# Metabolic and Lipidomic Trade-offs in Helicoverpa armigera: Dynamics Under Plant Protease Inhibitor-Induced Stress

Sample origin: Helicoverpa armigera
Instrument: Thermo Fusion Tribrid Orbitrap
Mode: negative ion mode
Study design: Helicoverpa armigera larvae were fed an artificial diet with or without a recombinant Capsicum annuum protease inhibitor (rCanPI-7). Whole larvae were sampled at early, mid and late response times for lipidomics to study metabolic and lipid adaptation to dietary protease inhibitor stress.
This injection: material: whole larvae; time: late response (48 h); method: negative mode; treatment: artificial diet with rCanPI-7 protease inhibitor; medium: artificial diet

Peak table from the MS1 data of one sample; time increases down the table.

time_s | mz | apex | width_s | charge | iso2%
52 | 397.2715 | 1.0e5 | 11 | - | -
52 | 447.1353 | 9.5e4 | 9 | 1 | -
52 | 329.2458 | 8.5e4 | 13 | 1 | -
52 | 512.3006 | 6.8e4 | 14 | 1 | -
52 | 453.2869 | 5.8e4 | 9 | 1 | -
52 | 643.3355 | 5.5e4 | 7 | - | -
52 | 407.2811 | 4.5e4 | 9 | - | -
52 | 497.2772 | 4.4e4 | 11 | - | -
52 | 510.2850 | 4.3e4 | 11 | 1 | -
52 | 445.2453 | 3.9e4 | 14 | 1 | -
52 | 522.2601 | 3.1e4 | 11 | - | -
52 | 519.2821 | 2.8e4 | 14 | - | -
52 | 359.2076 | 2.8e4 | 13 | - | -
52 | 497.1575 | 2.7e4 | 9 | - | -
52 | 269.1401 | 2.6e4 | 16 | - | -
52 | 356.2452 | 2.5e4 | 9 | - | -
52 | 609.2701 | 2.1e4 | 11 | - | -
52 | 281.0462 | 2.0e4 | 7 | - | -
52 | 637.3463 | 2.0e4 | 13 | - | -
52 | 285.0411 | 2.0e4 | 7 | - | -
52 | 403.1668 | 1.9e4 | 7 | - | -
52 | 463.1625 | 1.9e4 | 9 | - | -
52 | 270.1716 | 1.8e4 | 20 | - | -
52 | 367.2244 | 1.7e4 | 14 | - | -
52 | 269.1763 | 1.6e4 | 20 | - | -
52 | 373.2236 | 1.3e4 | 20 | - | -
52 | 298.2032 | 1.2e4 | 27 | - | -
52 | 551.3087 | 1.2e4 | 11 | - | -
52 | 417.9700 | 1.0e4 | 20 | - | -
52 | 517.2666 | 9.5e3 | 20 | - | -
53 | 598.3388 | 7.4e4 | 11 | 1 | -
53 | 323.1872 | 6.3e4 | 18 | 1 | -
53 | 365.2106 | 6.1e4 | 13 | 1 | 30
53 | 657.4605 | 5.7e4 | 9 | 1 | -
53 | 542.3713 | 5.0e4 | 9 | - | -
53 | 488.2433 | 4.0e4 | 9 | - | -
53 | 443.2277 | 3.7e4 | 11 | - | -
53 | 481.1831 | 3.4e4 | 16 | - | -
53 | 697.4321 | 2.8e4 | 9 | - | -
53 | 582.2525 | 2.7e4 | 13 | - | -
53 | 559.3864 | 2.7e4 | 9 | - | -
53 | 534.2490 | 2.6e4 | 11 | - | -
53 | 794.5452 | 2.4e4 | 7 | - | -
53 | 525.2589 | 2.3e4 | 13 | - | -
53 | 330.2246 | 2.1e4 | 11 | - | -
53 | 405.2054 | 2.0e4 | 14 | - | -
53 | 403.2345 | 1.8e4 | 27 | - | -
53 | 411.2396 | 1.7e4 | 11 | - | -
53 | 477.2504 | 1.7e4 | 13 | - | -
53 | 371.2078 | 1.5e4 | 13 | - | -
53 | 349.1796 | 1.5e4 | 7 | - | -
53 | 401.2553 | 1.4e4 | 22 | - | -
53 | 417.2506 | 1.3e4 | 14 | - | -
53 | 363.1952 | 1.2e4 | 27 | - | -
53 | 405.1961 | 1.1e4 | 7 | - | -
53 | 596.2624 | 1.1e4 | 9 | - | -
53 | 439.2472 | 1.0e4 | 13 | - | -
53 | 465.2718 | 9.8e3 | 14 | - | -
55 | 447.1934 | 7.2e4 | 9 | 1 | -
55 | 484.3039 | 7.1e4 | 13 | 1 | -
55 | 401.1879 | 5.8e4 | 9 | - | -
55 | 661.4931 | 5.7e4 | 7 | 1 | -
55 | 548.2647 | 5.3e4 | 9 | 1 | -
55 | 587.4182 | 3.8e4 | 9 | - | -
55 | 315.2184 | 3.4e4 | 14 | - | -
55 | 362.1729 | 3.0e4 | 9 | - | -
55 | 293.0498 | 3.0e4 | 9 | - | -
55 | 441.2624 | 3.0e4 | 13 | - | -
55 | 309.1321 | 2.8e4 | 13 | - | -
55 | 509.2856 | 2.8e4 | 11 | - | -
55 | 576.2958 | 2.6e4 | 7 | - | -
55 | 985.5042 | 2.6e4 | 11 | 1 | -
55 | 415.2110 | 2.5e4 | 9 | - | -
55 | 681.4578 | 2.5e4 | 9 | - | -
55 | 491.2203 | 2.3e4 | 7 | - | -
55 | 289.1814 | 2.2e4 | 14 | - | -
55 | 311.1873 | 2.1e4 | 14 | - | -
55 | 566.2785 | 2.0e4 | 11 | - | -
55 | 655.4446 | 1.9e4 | 20 | - | -
55 | 437.1648 | 1.8e4 | 9 | - | -
55 | 647.3700 | 1.7e4 | 7 | - | -
55 | 489.2174 | 1.7e4 | 7 | - | -
55 | 299.1982 | 1.5e4 | 9 | - | -
55 | 369.2292 | 1.5e4 | 16 | - | -
55 | 324.2190 | 1.4e4 | 7 | - | -
55 | 437.2557 | 1.4e4 | 13 | - | -
55 | 411.2872 | 1.3e4 | 9 | - | -
55 | 482.2882 | 1.2e4 | 16 | - | -
55 | 339.1225 | 1.2e4 | 9 | - | -
55 | 459.2247 | 1.0e4 | 9 | - | -
55 | 590.2479 | 1.0e4 | 13 | - | -
57 | 395.2556 | 8.5e4 | 11 | 1 | -
57 | 405.2653 | 8.4e4 | 11 | 1 | -
57 | 407.2210 | 7.9e4 | 11 | 1 | -
57 | 451.2710 | 7.3e4 | 11 | 1 | -
57 | 296.1873 | 4.2e4 | 13 | - | -
57 | 532.2905 | 4.1e4 | 11 | 1 | -
57 | 395.2210 | 3.7e4 | 11 | - | -
57 | 353.1974 | 3.2e4 | 16 | - | -
57 | 305.1763 | 2.8e4 | 13 | - | -
57 | 355.2131 | 2.6e4 | 18 | - | -
57 | 399.2375 | 2.5e4 | 14 | - | -
57 | 506.2859 | 2.3e4 | 14 | - | -
57 | 414.2506 | 2.1e4 | 16 | - | -
57 | 447.1670 | 2.0e4 | 11 | - | -
57 | 341.1373 | 1.8e4 | 11 | - | -
57 | 427.2342 | 1.5e4 | 14 | - | -
57 | 630.3624 | 1.3e4 | 9 | - | -
57 | 387.1928 | 1.2e4 | 13 | - | -
57 | 455.2664 | 1.1e4 | 9 | - | -
57 | 606.3540 | 1.0e4 | 25 | - | -
57 | 451.2914 | 1.0e4 | 7 | - | -
57 | 580.2893 | 9.9e3 | 13 | - | -
57 | 323.1485 | 9.9e3 | 14 | - | -
59 | 457.2452 | 6.8e4 | 11 | 1 | -
59 | 331.1136 | 4.9e4 | 22 | - | -
59 | 611.2854 | 4.0e4 | 13 | 1 | -
59 | 536.2643 | 3.6e4 | 18 | - | -
59 | 370.2604 | 3.2e4 | 11 | - | -
59 | 478.3188 | 2.4e4 | 9 | - | -
59 | 369.2399 | 2.4e4 | 21 | - | -
59 | 543.2802 | 2.1e4 | 11 | - | -
59 | 313.2026 | 2.0e4 | 20 | - | -
59 | 465.2090 | 1.8e4 | 13 | - | -
59 | 281.1762 | 1.8e4 | 23 | - | -
59 | 390.2422 | 1.8e4 | 14 | - | -
59 | 353.2336 | 1.5e4 | 20 | - | -
59 | 429.1595 | 1.4e4 | 9 | - | -
59 | 473.2402 | 1.3e4 | 13 | - | -
59 | 515.3598 | 1.3e4 | 7 | - | -
59 | 715.5020 | 1.2e4 | 7 | - | -
59 | 511.2690 | 1.1e4 | 9 | - | -
59 | 444.2981 | 1.1e4 | 7 | - | -
59 | 515.2506 | 1.1e4 | 14 | - | -
59 | 428.1515 | 1.0e4 | 7 | - | -
61 | 253.1449 | 6.7e4 | 11 | 1 | -
61 | 603.1817 | 3.3e4 | 7 | - | -
61 | 600.3532 | 2.9e4 | 9 | - | -
61 | 325.1640 | 2.8e4 | 11 | - | -
61 | 357.2652 | 2.7e4 | 14 | - | -
61 | 312.0819 | 1.8e4 | 20 | - | -
61 | 540.3300 | 1.7e4 | 14 | - | -
61 | 497.3042 | 1.5e4 | 9 | - | -
61 | 277.1448 | 1.4e4 | 9 | - | -
61 | 373.1794 | 1.2e4 | 7 | - | -
61 | 299.2595 | 1.2e4 | 53 | - | -
61 | 273.2074 | 1.0e4 | 9 | - | -
61 | 410.2915 | 9.4e3 | 11 | - | -
62 | 489.2041 | 8.2e4 | 11 | 1 | -
62 | 402.2866 | 7.0e4 | 13 | 1 | -
62 | 585.0403 | 4.4e4 | 11 | 1 | 63
62 | 374.2454 | 4.3e4 | 11 | - | -
62 | 646.2987 | 3.0e4 | 11 | - | -
62 | 479.1753 | 2.2e4 | 9 | - | -
62 | 533.2301 | 2.0e4 | 7 | - | -
62 | 664.2889 | 1.9e4 | 16 | - | -
62 | 222.0499 | 1.8e4 | 23 | - | -
62 | 405.2501 | 1.8e4 | 22 | - | -
62 | 560.2632 | 1.7e4 | 25 | - | -
62 | 437.2316 | 1.7e4 | 13 | - | -
62 | 479.2658 | 1.6e4 | 21 | - | -
62 | 515.0891 | 1.4e4 | 7 | - | -
62 | 561.0942 | 1.3e4 | 13 | - | -
62 | 558.2459 | 1.3e4 | 13 | - | -
62 | 516.2642 | 1.2e4 | 13 | - | -
62 | 626.3326 | 1.2e4 | 7 | - | -
62 | 556.3248 | 1.1e4 | 11 | - | -
62 | 461.2547 | 1.0e4 | 20 | - | -
64 | 467.2657 | 1.0e5 | 9 | 1 | -
64 | 375.0529 | 9.3e4 | 11 | - | -
64 | 399.2029 | 6.9e4 | 18 | 1 | -
64 | 262.0751 | 4.7e4 | 9 | 1 | -
64 | 475.0568 | 3.5e4 | 11 | - | -
64 | 648.3147 | 2.9e4 | 14 | - | -
64 | 581.3702 | 2.6e4 | 9 | - | -
64 | 392.2581 | 2.0e4 | 14 | - | -
64 | 461.0340 | 1.9e4 | 9 | - | -
64 | 343.2495 | 1.8e4 | 14 | - | -
64 | 664.3089 | 1.7e4 | 11 | - | -
64 | 580.1271 | 1.7e4 | 9 | - | -
64 | 463.0309 | 1.6e4 | 11 | - | -
64 | 503.2425 | 1.5e4 | 9 | - | -
64 | 513.2717 | 1.4e4 | 11 | - | -
64 | 515.3053 | 1.4e4 | 9 | - | -
64 | 511.3015 | 1.1e4 | 11 | - | -
64 | 465.2502 | 1.1e4 | 7 | - | -
64 | 488.0530 | 1.1e4 | 9 | - | -
66 | 329.0478 | 7.3e4 | 9 | - | -
66 | 477.3075 | 5.6e4 | 14 | 1 | -
66 | 659.2617 | 3.9e4 | 18 | 1 | -
66 | 501.2711 | 2.4e4 | 13 | 1 | -
66 | 309.1714 | 2.3e4 | 34 | - | -
66 | 531.2819 | 2.2e4 | 9 | - | -
66 | 296.1483 | 1.9e4 | 9 | - | -
66 | 591.2594 | 1.5e4 | 14 | - | -
66 | 399.1925 | 1.5e4 | 11 | - | -
66 | 446.2918 | 1.4e4 | 18 | - | -
66 | 386.0215 | 1.3e4 | 11 | - | -
66 | 529.3031 | 1.3e4 | 22 | - | -
66 | 499.3282 | 1.2e4 | 20 | - | -
